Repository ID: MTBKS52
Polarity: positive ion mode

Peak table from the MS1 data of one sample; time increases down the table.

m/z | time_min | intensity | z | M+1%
514.535 | 16.79 | 3.3e1 | - | -
619.597 | 16.80 | 9.8e1 | - | -
704.705 | 16.80 | 8.3e1 | - | -
679.680 | 16.80 | 7.4e1 | - | -
496.489 | 16.80 | 6.5e1 | - | -
520.490 | 16.80 | 6.3e1 | - | -
628.590 | 16.81 | 8.6e1 | - | -
535.492 | 16.81 | 5.2e1 | - | -
709.748 | 16.82 | 3.9e1 | - | -
645.610 | 16.83 | 8.8e1 | - | -
510.508 | 16.83 | 8.7e1 | - | -
663.662 | 16.83 | 8.5e1 | - | -
536.175 | 16.83 | 8.1e1 | - | -
656.612 | 16.83 | 7.3e1 | - | -
537.172 | 16.83 | 5.4e1 | - | -
906.821 | 16.83 | 2.4e1 | - | -
633.608 | 16.84 | 1.0e2 | - | -
637.643 | 16.84 | 9.4e1 | - | -
522.506 | 16.84 | 9.1e1 | - | -
591.558 | 16.84 | 8.3e1 | - | -
512.522 | 16.84 | 8.0e1 | - | -
708.720 | 16.84 | 6.4e1 | - | -
766.762 | 16.84 | 2.3e1 | - | -
686.656 | 16.84 | 7.8e1 | - | -
539.539 | 16.84 | 6.8e1 | - | -
775.748 | 16.84 | 2.1e1 | - | -
687.657 | 16.85 | 7.5e1 | - | -
572.528 | 16.85 | 6.5e1 | - | -
136.027 | 16.85 | 2.6e1 | - | -
491.426 | 16.85 | 2.6e1 | - | -
563.535 | 16.86 | 8.5e1 | - | -
659.638 | 16.86 | 8.4e1 | - | -
265.965 | 16.86 | 8.3e1 | - | -
565.553 | 16.86 | 7.9e1 | - | -
549.520 | 16.86 | 7.7e1 | - | -
720.716 | 16.86 | 7.0e1 | - | -
498.918 | 16.86 | 5.5e1 | - | -
517.442 | 16.86 | 3.5e1 | - | -
754.702 | 16.86 | 3.0e1 | - | -
595.588 | 16.87 | 9.9e1 | - | -
614.569 | 16.87 | 7.8e1 | - | -
597.619 | 16.87 | 6.7e1 | - | -
802.796 | 16.87 | 4.1e1 | - | -
129.994 | 16.87 | 3.9e1 | - | -
603.563 | 16.88 | 9.0e1 | - | -
502.442 | 16.88 | 1.7e1 | - | -
755.732 | 16.89 | 2.2e1 | - | -
649.651 | 16.90 | 9.9e1 | - | -
633.620 | 16.90 | 8.8e1 | - | -
535.494 | 16.90 | 6.1e1 | - | -
498.510 | 16.90 | 5.4e1 | - | -
506.473 | 16.90 | 5.2e1 | - | -
743.680 | 16.90 | 3.2e1 | - | -
495.482 | 16.90 | 3.0e1 | - | -
574.532 | 16.90 | 9.6e1 | - | -
643.593 | 16.90 | 8.8e1 | - | -
684.641 | 16.90 | 7.2e1 | - | -
518.459 | 16.90 | 4.8e1 | - | -
669.616 | 16.90 | 4.3e1 | - | -
637.637 | 16.91 | 9.7e1 | - | -
651.650 | 16.91 | 8.5e1 | - | -
589.559 | 16.91 | 8.4e1 | - | -
560.516 | 16.91 | 8.2e1 | - | -
683.628 | 16.91 | 5.6e1 | - | -
746.748 | 16.91 | 4.4e1 | - | -
509.475 | 16.91 | 4.1e1 | - | -
507.470 | 16.91 | 3.4e1 | - | -
656.619 | 16.92 | 9.8e1 | - | -
591.564 | 16.92 | 9.4e1 | - | -
577.539 | 16.92 | 8.2e1 | - | -
551.547 | 16.92 | 7.6e1 | - | -
754.714 | 16.92 | 3.9e1 | - | -
490.437 | 16.92 | 2.9e1 | - | -
548.513 | 16.93 | 1.0e2 | - | -
553.545 | 16.93 | 9.0e1 | - | -
639.622 | 16.93 | 8.8e1 | - | -
494.476 | 16.93 | 6.1e1 | - | -
757.715 | 16.93 | 2.5e1 | - | -
700.667 | 16.94 | 8.2e1 | - | -
551.535 | 16.94 | 7.8e1 | - | -
575.517 | 16.94 | 7.5e1 | - | -
656.604 | 16.94 | 6.7e1 | - | -
547.493 | 16.94 | 6.0e1 | - | -
736.811 | 16.94 | 2.4e1 | - | -
603.560 | 16.95 | 8.4e1 | - | -
525.511 | 16.95 | 6.8e1 | - | -
527.539 | 16.95 | 4.4e1 | - | -
136.025 | 16.95 | 2.8e1 | - | -
686.667 | 16.95 | 7.3e1 | - | -
561.517 | 16.95 | 5.9e1 | - | -
469.927 | 16.95 | 4.4e1 | - | -
149.027 | 16.95 | 2.0e1 | - | -
665.663 | 16.96 | 8.6e1 | - | -
577.545 | 16.96 | 7.9e1 | - | -
509.494 | 16.96 | 4.2e1 | - | -
778.738 | 16.96 | 1.7e1 | - | -
617.574 | 16.97 | 9.3e1 | - | -
628.578 | 16.98 | 8.9e1 | - | -
226.187 | 16.99 | 3.9e1 | - | -
772.785 | 16.99 | 2.4e1 | - | -
